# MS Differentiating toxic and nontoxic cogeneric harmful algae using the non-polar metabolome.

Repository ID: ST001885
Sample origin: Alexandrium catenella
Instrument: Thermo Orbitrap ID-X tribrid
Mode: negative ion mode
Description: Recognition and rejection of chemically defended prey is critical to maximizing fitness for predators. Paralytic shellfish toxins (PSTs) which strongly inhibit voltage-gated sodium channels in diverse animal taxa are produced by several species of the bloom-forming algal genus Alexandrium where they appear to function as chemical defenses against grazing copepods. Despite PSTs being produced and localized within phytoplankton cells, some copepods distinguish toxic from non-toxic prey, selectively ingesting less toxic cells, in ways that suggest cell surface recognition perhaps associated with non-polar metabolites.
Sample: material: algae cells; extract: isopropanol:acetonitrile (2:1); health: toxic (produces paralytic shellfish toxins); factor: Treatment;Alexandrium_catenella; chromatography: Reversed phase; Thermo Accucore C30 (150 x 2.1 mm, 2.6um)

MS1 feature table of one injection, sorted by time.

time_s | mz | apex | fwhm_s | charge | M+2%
287 | 863.550 | 8.8e4 | 4 | - | -
287 | 835.538 | 4.9e5 | 4 | 1 | 19
287 | 677.480 | 3.7e5 | 4 | 1 | -
287 | 815.604 | 3.0e5 | 4 | 1 | -
287 | 753.512 | 1.9e5 | 4 | 1 | -
287 | 924.657 | 1.5e5 | 6 | 1 | -
287 | 1007.612 | 1.3e5 | 6 | - | -
287 | 337.029 | 1.1e5 | 33 | - | -
287 | 676.484 | 8.3e4 | 4 | - | -
288 | 963.626 | 4.8e5 | 5 | 1 | 22
288 | 917.544 | 2.3e5 | 5 | 1 | 23
288 | 1078.682 | 2.3e5 | 6 | 1 | 28
288 | 975.955 | 1.9e5 | 3 | 1 | -
288 | 627.465 | 1.4e5 | 4 | - | -
288 | 1205.776 | 1.2e5 | 4 | 1 | -
288 | 250.995 | 1.0e5 | 34 | - | -
288 | 401.005 | 9.1e4 | 18 | - | -
288 | 856.579 | 1.9e5 | 4 | 1 | -
288 | 820.317 | 1.7e5 | 4 | 1 | -
288 | 226.995 | 1.4e5 | 35 | - | -
288 | 593.082 | 1.3e5 | 14 | - | -
288 | 1036.647 | 1.1e5 | 12 | 1 | -
289 | 904.583 | 2.6e5 | 6 | 1 | -
289 | 323.013 | 1.6e5 | 31 | - | -
289 | 437.023 | 1.5e5 | 39 | - | -
289 | 326.988 | 1.1e5 | 13 | - | -
289 | 451.002 | 9.6e4 | 54 | - | -
289 | 194.989 | 9.4e4 | 28 | - | -
289 | 631.542 | 9.3e4 | 5 | - | -
289 | 336.993 | 9.0e4 | 57 | - | -
289 | 220.984 | 8.9e4 | 48 | - | -
289 | 369.035 | 8.6e4 | 36 | - | -
289 | 247.000 | 8.3e4 | 54 | - | -
289 | 501.036 | 8.3e4 | 38 | - | -
290 | 704.508 | 3.2e5 | 4 | 1 | -
290 | 821.546 | 2.6e5 | 6 | 1 | 14
290 | 750.498 | 1.7e5 | 6 | - | -
290 | 591.471 | 1.7e5 | 4 | 1 | -
290 | 569.022 | 9.5e4 | 26 | - | -
290 | 515.016 | 9.2e4 | 9 | - | -
290 | 811.464 | 3.2e5 | 3 | - | -
290 | 626.492 | 1.7e5 | 4 | - | -
290 | 566.478 | 1.5e5 | 5 | - | -
290 | 440.998 | 9.3e4 | 44 | - | -
291 | 519.027 | 1.1e5 | 14 | - | -
291 | 408.991 | 8.9e4 | 47 | - | -
291 | 248.961 | 5.2e5 | 6 | - | -
291 | 637.461 | 4.0e5 | 5 | 1 | -
291 | 703.496 | 2.8e5 | 6 | 1 | -
291 | 212.911 | 2.4e5 | 9 | - | -
291 | 513.457 | 1.8e5 | 4 | - | -
291 | 1035.643 | 1.7e5 | 10 | - | -
291 | 825.574 | 1.4e5 | 5 | 1 | -
291 | 950.673 | 1.1e5 | 6 | 1 | -
291 | 751.501 | 8.4e4 | 4 | - | -
291 | 591.572 | 8.4e4 | 6 | - | -
291 | 214.994 | 8.2e4 | 6 | - | -
292 | 835.594 | 5.0e5 | 6 | 1 | 18
292 | 449.023 | 9.8e4 | 21 | - | -
293 | 200.859 | 1.4e5 | 19 | - | -
293 | 677.515 | 1.1e5 | 6 | - | -
293 | 351.008 | 9.8e4 | 21 | - | -
294 | 847.561 | 4.6e5 | 6 | 1 | 12
294 | 308.998 | 1.5e5 | 32 | - | -
294 | 218.989 | 9.8e4 | 33 | - | -
294 | 305.023 | 9.1e4 | 43 | - | -
295 | 773.534 | 2.3e5 | 7 | 1 | -
295 | 291.008 | 1.8e5 | 31 | - | -
295 | 355.019 | 1.7e5 | 33 | - | -
295 | 485.005 | 8.6e4 | 13 | - | -
295 | 180.989 | 8.5e4 | 37 | - | -
295 | 866.600 | 1.4e5 | 7 | 1 | -
295 | 1175.630 | 1.1e5 | 7 | 1 | -
295 | 997.555 | 1.0e5 | 6 | 1 | -
296 | 692.508 | 2.8e5 | 4 | 1 | -
296 | 967.508 | 2.2e5 | 3 | 1 | -
296 | 1017.650 | 1.2e5 | 6 | - | -
296 | 987.533 | 1.1e5 | 9 | 1 | -
296 | 465.018 | 1.1e5 | 36 | - | -
296 | 1206.862 | 3.7e5 | 4 | 1 | 33
296 | 840.584 | 1.3e5 | 5 | 1 | -
296 | 877.512 | 1.1e5 | 4 | 1 | -
296 | 877.620 | 9.6e4 | 5 | - | -
296 | 1063.677 | 9.2e4 | 6 | - | -
296 | 1070.667 | 8.9e4 | 3 | - | -
296 | 418.996 | 8.4e4 | 30 | - | -
296 | 415.021 | 8.2e4 | 32 | - | -
297 | 159.975 | 5.1e5 | 6 | - | -
297 | 991.631 | 3.1e5 | 8 | 1 | 32
297 | 614.492 | 2.8e5 | 4 | 1 | 32
297 | 156.981 | 2.2e5 | 4 | - | -
297 | 465.268 | 1.5e5 | 4 | - | -
297 | 397.889 | 1.4e5 | 11 | - | -
297 | 1232.878 | 1.1e5 | 4 | 1 | -
297 | 1107.703 | 8.6e4 | 4 | - | -
297 | 1089.668 | 8.5e4 | 5 | 1 | -
297 | 1259.747 | 2.6e5 | 4 | 1 | 41
297 | 365.342 | 1.9e5 | 3 | - | -
297 | 739.516 | 1.5e5 | 5 | 1 | -
297 | 652.484 | 1.5e5 | 4 | - | -
